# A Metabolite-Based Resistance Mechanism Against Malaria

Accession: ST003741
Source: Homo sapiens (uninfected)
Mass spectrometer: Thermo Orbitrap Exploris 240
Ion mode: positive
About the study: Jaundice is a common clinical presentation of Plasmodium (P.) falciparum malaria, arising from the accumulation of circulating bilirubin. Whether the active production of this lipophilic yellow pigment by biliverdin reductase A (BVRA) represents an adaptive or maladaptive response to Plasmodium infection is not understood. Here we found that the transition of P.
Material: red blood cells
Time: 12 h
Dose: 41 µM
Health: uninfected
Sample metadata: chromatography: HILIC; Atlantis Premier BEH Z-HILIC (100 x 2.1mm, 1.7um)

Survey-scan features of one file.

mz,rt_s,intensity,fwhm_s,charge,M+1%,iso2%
88.0755,714,2.5e5,31,-,-,-
387.0095,714,2.3e5,18,-,-,-
841.5555,714,1.4e5,4,-,-,-
205.0815,715,7.7e4,7,-,-,-
336.1395,716,1.9e5,7,-,-,-
249.1077,717,1.8e5,7,-,-,-
194.1171,718,4.0e5,6,-,-,-
74.0982,718,7.6e4,6,-,-,-
797.2103,719,8.8e4,19,-,-,-
335.0634,720,1.3e5,36,-,-,-
175.1438,725,5.1e5,6,1,10,-
194.1172,725,3.8e5,11,-,-,-
504.1230,725,1.5e5,9,1,17,-
200.0403,725,7.3e4,10,-,-,-
425.1959,725,6.7e4,29,-,-,-
178.0584,725,2.3e5,8,-,-,-
110.0711,725,2.0e5,8,-,-,-
115.0878,725,2.0e5,8,-,-,-
254.9933,725,1.7e5,9,-,-,-
890.7046,725,1.6e5,5,-,-,-
274.1030,725,1.1e5,6,-,-,-
161.0933,725,1.0e5,7,-,-,-
184.0785,725,8.8e4,8,-,-,-
258.0015,726,9.6e4,9,-,-,-
157.0735,726,7.8e4,8,-,-,-
890.9995,727,1.2e5,8,-,-,-
890.9408,727,1.0e5,8,-,-,-
260.1964,727,7.8e4,7,-,-,-
261.0134,727,6.1e4,8,-,-,-
890.8817,728,1.3e5,8,-,-,-
757.1504,728,6.1e4,7,-,-,-
189.1648,729,1.3e5,9,-,-,-
203.2227,729,1.0e5,23,-,-,-
796.9470,729,9.3e4,10,-,-,-
130.0860,731,2.2e5,12,-,-,-
194.1171,732,3.4e5,6,-,-,-
799.3162,732,8.1e4,6,-,-,-
84.0806,732,6.1e4,14,-,-,-
797.4232,732,5.9e4,8,-,-,-
574.0936,733,8.9e4,9,-,-,-
73.7907,735,7.3e4,6,-,-,-
841.6677,736,6.5e4,5,-,-,-
890.5283,737,9.6e4,9,-,-,-
657.3722,737,8.0e4,16,2,86,-
708.0792,737,7.6e4,8,-,-,-
656.8817,737,5.9e4,15,-,-,-
686.0972,737,3.7e5,8,1,24,-
73.7910,737,2.0e5,6,-,-,-
702.0713,737,7.1e4,8,-,-,-
843.7219,737,6.1e4,19,-,-,-
263.0523,739,1.0e5,16,-,-,-
841.1111,740,1.3e5,4,-,-,-
194.1172,742,3.7e5,9,-,-,-
205.1543,744,1.1e5,15,-,-,-
843.6666,744,6.6e4,6,-,-,-
300.0619,745,6.7e4,7,-,-,-
890.8236,746,1.4e5,11,-,-,-
586.3365,746,6.3e4,14,2,70,-
69.0446,747,8.8e4,327,-,-,-
240.1802,749,1.5e5,224,-,-,-
841.6121,749,1.0e5,15,-,-,-
757.4522,749,6.3e4,14,-,-,-
274.1030,754,8.3e4,7,-,-,-
191.0660,754,6.1e4,13,-,-,-
194.1172,755,3.6e5,19,-,-,-
891.0587,756,8.3e4,5,-,-,-
890.5293,757,9.4e4,8,-,-,-
797.3697,760,5.9e4,14,-,-,-
841.5560,764,1.2e5,31,-,-,-
188.1754,765,1.6e5,7,1,11,-
891.1165,766,6.8e4,5,-,-,-
843.4436,766,6.4e4,6,-,-,-
243.1574,768,1.8e5,9,2,28,-
194.1172,771,3.4e5,8,-,-,-
841.6669,772,9.7e4,7,-,-,-
890.6467,773,2.5e5,7,-,-,-
841.1109,773,1.6e5,14,-,-,-
841.3333,775,2.9e5,25,-,-,-
797.3693,775,8.0e4,11,-,-,-
203.2226,776,1.3e5,6,-,-,-
799.2638,776,9.7e4,10,-,-,-
129.1384,776,9.7e4,14,-,-,-
799.5271,776,9.0e4,10,-,-,-
843.7226,776,6.1e4,22,-,-,-
757.1005,776,6.1e4,6,-,-,-
399.1438,776,3.6e5,7,1,18,-
797.0529,776,2.7e5,6,-,-,-
757.3509,776,1.5e5,9,-,-,-
846.8299,777,6.1e4,8,-,-,-
345.1051,777,5.9e4,6,-,-,-
841.4446,778,2.7e5,20,-,-,-
759.4513,778,1.2e5,11,-,-,-
852.3053,778,8.7e4,18,-,-,-
893.2347,778,8.1e4,12,-,-,-
757.0505,778,6.1e4,13,-,-,-
757.4010,779,1.4e5,6,-,-,-
189.1593,779,6.8e4,9,-,-,-
495.1007,779,6.5e4,6,-,-,-
759.4004,779,5.9e4,6,-,-,-
70.0649,781,2.0e5,5,-,-,-
843.8340,781,6.3e4,18,-,-,-
175.1125,782,2.7e5,5,-,-,-
796.8420,782,1.4e5,5,-,-,-
891.0583,782,1.1e5,13,-,-,-
841.6116,782,1.0e5,8,-,-,-
757.1511,782,7.7e4,10,-,-,-
194.1172,783,4.4e5,8,-,-,-
890.8234,783,2.7e5,22,-,-,-
890.8824,783,2.2e5,24,-,-,-
843.7778,783,1.4e5,10,-,-,-
757.3004,783,1.2e5,10,-,-,-
896.4654,783,8.8e4,8,-,-,-
896.6420,783,7.6e4,6,-,-,-
427.9896,783,7.0e4,8,-,-,-
889.8811,783,6.6e4,7,-,-,-
116.0704,784,3.7e5,7,-,-,-
295.0772,784,3.5e5,9,-,-,-
180.1353,784,3.5e5,6,-,-,-
841.2221,784,2.9e5,13,-,-,-
158.0921,784,2.7e5,6,-,-,-
70.0650,784,2.3e5,6,-,-,-
157.1081,784,1.6e5,6,-,-,-
757.2499,784,1.3e5,9,-,-,-
355.2502,784,1.3e5,6,-,-,-
779.6084,784,9.4e4,5,-,-,-
846.6643,784,9.0e4,11,-,-,-
857.5683,784,8.7e4,10,-,-,-
469.1887,784,8.2e4,6,-,-,-
893.0596,784,8.2e4,9,-,-,-
843.6106,784,8.0e4,9,-,-,-
246.1808,784,7.7e4,6,-,-,-
896.5856,784,7.7e4,7,-,-,-
843.8893,784,7.4e4,12,-,-,-
759.3508,784,6.8e4,16,-,-,-
852.6392,784,6.7e4,12,-,-,-
896.2901,784,6.1e4,10,-,-,-
797.1583,785,3.5e5,6,-,-,-
890.7641,785,3.4e5,5,-,-,-
130.0972,785,2.6e5,7,-,-,-
841.1666,785,2.5e5,5,-,-,-
447.2066,785,2.0e5,6,-,-,-
567.1653,785,1.5e5,6,-,-,-
757.2006,785,1.3e5,4,-,-,-
213.0744,785,1.2e5,10,-,-,-
182.1358,785,1.1e5,6,-,-,-
112.0867,785,1.0e5,8,-,-,-
857.4681,785,8.6e4,9,-,-,-
896.5269,785,8.1e4,6,-,-,-
132.0765,785,7.5e4,13,-,-,-
393.3384,785,7.4e4,41,-,-,-
604.9724,785,7.3e4,9,-,-,-
896.3490,785,6.5e4,8,-,-,-
840.4981,785,5.8e4,22,-,-,-
197.1005,786,4.0e5,10,-,-,-
799.3169,786,2.0e5,6,-,-,-
890.9411,786,1.9e5,17,-,-,-
375.2232,786,1.2e5,6,-,-,-
129.1132,786,1.1e5,9,-,-,-
127.0976,786,9.7e4,8,-,-,-
846.9428,786,8.6e4,8,-,-,-
759.2502,786,8.4e4,9,-,-,-
896.7044,786,8.3e4,10,-,-,-
721.3826,786,7.9e4,6,-,-,-
506.9956,786,7.5e4,9,-,-,-
721.2392,786,7.4e4,9,-,-,-
523.1651,786,7.4e4,8,-,-,-
841.7783,786,7.1e4,6,-,-,-
416.2132,786,6.9e4,13,-,-,-
311.0512,786,6.6e4,10,-,-,-
779.4257,787,1.0e5,6,-,-,-
893.2926,787,9.2e4,6,-,-,-
852.1384,787,8.8e4,15,-,-,-
188.1153,787,8.4e4,6,-,-,-
843.9456,787,7.4e4,8,-,-,-
757.1006,787,7.1e4,5,-,-,-
779.6994,788,8.0e4,6,-,-,-
237.9544,788,5.8e4,43,-,-,-
275.9341,789,7.9e4,41,-,-,-
190.9569,790,1.2e5,18,-,-,-
430.8610,791,1.9e5,15,-,-,-
188.9573,791,1.2e5,20,-,-,-
335.9311,791,7.8e4,18,-,-,-
528.8378,791,6.1e4,13,-,-,-
249.0713,792,1.3e5,7,-,-,-
373.9108,792,9.8e4,16,-,-,-
332.8842,792,9.2e4,15,-,-,-
236.9566,792,6.3e4,42,-,-,-
273.1382,793,6.7e4,43,-,-,-
371.0357,793,6.1e4,15,-,-,-
392.8814,793,5.8e4,14,-,-,-
431.0720,794,5.5e5,7,1,13,-
308.0637,794,1.2e5,7,-,-,-
414.8633,794,7.0e4,13,-,-,-
294.9046,795,7.5e4,18,-,-,-
843.5557,796,7.3e4,20,-,-,-
452.8430,796,7.1e4,14,-,-,-
218.9838,798,1.1e5,45,-,-,-
84.0806,802,4.4e5,10,1,7,-
89.0973,802,1.4e5,9,-,-,-
721.2396,802,7.5e4,21,-,-,-
478.9894,802,6.1e4,9,-,-,-
130.0860,803,5.3e5,6,1,8,-
169.0945,803,1.4e5,8,-,-,-
136.1061,803,1.4e5,6,-,-,-
152.1293,803,6.0e4,6,-,-,-
175.1148,804,6.2e4,8,-,-,-
889.8808,806,7.6e4,20,-,-,-
841.0549,807,1.7e5,6,-,-,-
841.6676,807,1.5e5,7,-,-,-
799.3699,807,1.0e5,7,-,-,-
194.1172,808,4.5e5,56,-,-,-
846.7192,809,8.0e4,6,-,-,-
262.9065,809,8.0e4,15,-,-,-
425.1959,810,8.2e4,8,-,-,-
896.6460,810,6.4e4,11,-,-,-
375.3211,811,2.0e5,33,1,23,-
205.1179,811,1.5e5,6,-,-,-
721.3355,811,6.7e4,7,-,-,-
118.0860,812,5.1e5,195,1,6,-
262.1393,812,1.3e5,8,-,-,-
842.6664,813,6.1e4,8,-,-,-
797.5278,813,5.9e4,6,-,-,-
349.2076,814,1.1e5,7,-,-,-
841.7791,815,9.7e4,5,-,-,-
489.1138,815,1.4e5,7,-,-,-
896.4685,815,8.0e4,6,-,-,-
840.6651,815,6.7e4,7,-,-,-
843.3884,816,8.4e4,6,2,139,-
892.3527,816,7.1e4,7,-,-,-
843.4440,816,6.5e4,8,-,-,-
337.1712,817,2.4e5,11,1,13,-
896.7035,817,7.9e4,7,-,-,-
374.3007,819,1.1e5,9,1,20,-
892.2341,820,7.1e4,17,-,-,-
351.2055,821,2.9e5,6,1,18,-
759.2003,821,1.0e5,6,-,-,-
798.3145,821,8.7e4,9,-,-,-
794.7356,821,6.2e4,12,-,-,-
890.9997,822,4.0e5,6,-,-,-
893.2345,822,1.8e5,4,-,-,-
721.4313,822,1.0e5,12,-,-,-
759.5019,822,9.8e4,15,-,-,-
896.2904,822,6.8e4,8,-,-,-
72.0806,823,4.9e5,10,-,-,-
798.1569,823,1.5e5,7,-,-,-
896.4084,823,1.3e5,8,-,-,-
133.0930,823,1.1e5,5,-,-,-
275.0376,823,1.1e5,10,-,-,-
893.5287,823,9.5e4,8,-,-,-
847.0542,823,8.4e4,8,-,-,-
757.7021,823,6.4e4,10,-,-,-
889.9401,823,6.4e4,6,-,-,-
483.1220,824,1.4e5,6,-,-,-
796.7899,824,1.4e5,7,-,-,-
889.5855,824,1.0e5,6,-,-,-
892.0577,824,9.7e4,9,-,-,-
155.0788,824,8.9e4,8,-,-,-
385.1452,824,8.5e4,7,-,-,-
842.7203,824,7.7e4,10,-,-,-
721.3832,824,7.6e4,11,-,-,-
797.8952,824,7.5e4,5,-,-,-
796.0511,824,7.5e4,9,-,-,-
103.1227,824,7.5e4,57,-,-,-
842.3329,824,7.3e4,11,2,146,-
887.3476,824,7.0e4,6,-,-,-
721.1442,824,6.8e4,32,-,-,-
117.0737,825,2.7e5,6,-,-,-
265.1866,825,2.1e5,5,-,-,-
138.1137,825,2.1e5,6,-,-,-
134.0940,825,1.9e5,6,-,-,-
842.4437,825,1.5e5,6,-,-,-
373.0142,825,1.3e5,12,-,-,-
218.1859,825,1.3e5,6,-,-,-
796.3678,825,1.1e5,6,-,-,-
177.0607,825,1.1e5,7,-,-,-
893.4699,825,1.0e5,7,-,-,-
796.4742,825,9.8e4,11,-,-,-
888.0553,825,9.0e4,8,-,-,-
401.1103,825,8.0e4,6,-,-,-
838.1088,825,7.7e4,23,3,115,-
839.6104,825,7.3e4,7,-,-,-
838.2193,825,7.3e4,9,-,-,-
794.8928,825,6.3e4,6,-,-,-
420.0806,825,6.3e4,6,-,-,-
322.1041,825,6.2e4,5,-,-,-
147.1620,826,2.0e5,8,-,-,-
146.1688,826,1.5e5,7,-,-,-
757.5513,826,1.2e5,7,-,-,-
843.8896,826,1.1e5,11,-,-,-
893.1165,826,1.0e5,7,-,-,-
798.9450,826,7.4e4,13,-,-,-
121.0872,826,7.3e4,7,-,-,-
321.1061,826,7.2e4,6,-,-,-
838.0523,826,7.2e4,8,-,-,-
837.9417,826,6.9e4,12,2,127,-
894.2321,826,6.7e4,8,-,-,-
887.2329,826,6.5e4,7,-,-,-
889.7043,826,6.5e4,19,-,-,-
894.0537,826,6.0e4,19,-,-,-
129.1384,827,3.7e5,8,-,-,-
757.4510,827,1.3e5,15,-,-,-
112.1119,827,1.0e5,8,-,-,-
888.3507,827,7.8e4,8,-,-,-
793.1530,827,6.4e4,8,-,-,-
258.0757,827,6.2e4,8,-,-,-
846.7753,828,1.2e5,12,-,-,-
843.3305,828,9.9e4,6,-,-,-
846.8872,828,9.3e4,10,-,-,-
888.7624,828,7.2e4,10,-,-,-
844.7189,828,9.4e4,12,-,-,-
839.1086,828,6.2e4,7,-,-,-
840.4434,829,1.5e5,4,-,-,-
760.3999,831,5.9e4,5,-,-,-
723.3826,833,9.0e4,6,-,-,-
844.2742,833,8.9e4,14,-,-,-
347.1667,834,1.3e5,6,-,-,-
374.3007,835,1.1e5,51,-,-,-
888.1136,836,8.0e4,10,-,-,-
505.1526,836,6.3e4,6,-,-,-
857.1679,836,6.0e4,13,-,-,-
798.6311,837,7.5e4,23,-,-,-
142.9478,837,6.6e4,69,-,-,-
893.9972,837,6.6e4,4,-,-,-
794.9983,837,6.1e4,7,-,-,-
335.1919,838,2.2e5,6,-,-,-
759.1503,838,8.0e4,31,2,71,-
857.7681,838,7.9e4,12,-,-,-
798.5771,838,6.3e4,6,-,-,-
846.6067,838,6.1e4,9,-,-,-
889.7632,840,7.3e4,23,-,-,-
896.7030,840,6.9e4,8,-,-,-
896.7625,840,6.5e4,13,-,-,-
723.4301,840,6.4e4,8,-,-,-
796.1565,840,1.1e5,6,-,-,-
850.2785,840,9.6e4,15,-,-,-
799.1046,841,1.7e5,5,1,42,-
794.7349,841,1.2e5,9,-,-,-
759.6015,841,1.0e5,10,-,-,-
799.9966,841,8.6e4,9,-,-,-
894.4668,841,6.6e4,9,-,-,-
840.1639,841,6.2e4,29,-,-,-
887.3491,842,1.4e5,7,-,-,-
797.8950,842,7.9e4,17,-,-,-
850.3904,842,6.6e4,7,-,-,-
842.9433,842,6.4e4,15,-,-,-
838.2738,843,9.9e4,7,-,-,-
842.7223,843,9.5e4,9,-,-,-
889.9983,843,8.7e4,17,-,-,-
805.5818,843,8.4e4,7,-,-,-
184.0730,844,3.1e5,81,-,-,-
798.4733,844,1.4e5,6,-,-,-
840.3882,844,1.4e5,11,-,-,-
844.1110,844,8.6e4,6,3,109,-
844.8855,844,8.5e4,9,-,-,-
757.6003,844,7.4e4,7,-,-,-
795.9997,844,7.0e4,8,-,-,-
194.1172,845,3.4e5,15,-,-,-
893.3528,845,1.7e5,4,-,-,-
890.2911,845,1.2e5,4,-,-,-
798.0521,845,1.2e5,11,-,-,-
842.1103,845,1.1e5,6,-,-,-
721.4306,845,9.7e4,6,-,-,-
842.2772,845,8.6e4,17,-,-,-
889.9407,845,8.2e4,17,-,-,-
844.6639,845,7.0e4,17,-,-,-
846.7746,845,6.9e4,8,-,-,-
887.2314,845,5.8e4,12,-,-,-
798.0006,846,1.1e5,15,-,-,-
796.3684,846,8.7e4,14,-,-,-
887.2905,846,8.7e4,22,-,-,-
759.7526,846,8.7e4,9,-,-,-
839.2781,846,7.7e4,6,-,-,-
844.1648,846,6.5e4,11,3,138,-
799.2641,847,2.3e5,14,-,-,-
896.7038,847,1.1e5,11,-,-,-
841.8338,847,9.8e4,15,-,-,-
799.6326,847,9.3e4,11,-,-,-
892.0569,847,9.3e4,11,-,-,-
608.0878,848,1.9e5,7,-,-,-
893.2343,848,1.6e5,9,-,-,-
721.1908,848,1.3e5,10,-,-,-
889.7624,848,1.1e5,9,-,-,-
891.5846,848,9.7e4,40,1,59,-
887.9967,848,8.8e4,25,-,-,-
857.1671,848,8.4e4,10,-,-,-
847.1092,848,7.3e4,7,-,-,-
842.0550,848,7.1e4,19,-,-,-
892.2333,848,7.0e4,11,-,-,-
894.1710,848,6.4e4,13,-,-,-
74.0974,849,1.1e5,22,-,-,-
846.9408,849,9.9e4,15,-,-,-
794.7868,849,7.9e4,7,-,-,-
796.1042,849,7.6e4,34,-,-,-
844.2754,849,7.4e4,8,-,-,-
797.9468,849,7.1e4,6,-,-,-
794.9469,849,6.8e4,6,-,-,-
890.1162,849,6.5e4,6,-,-,-
846.7198,850,1.5e5,10,-,-,-
798.2642,850,1.2e5,18,-,-,-
891.2950,850,9.6e4,14,-,-,-
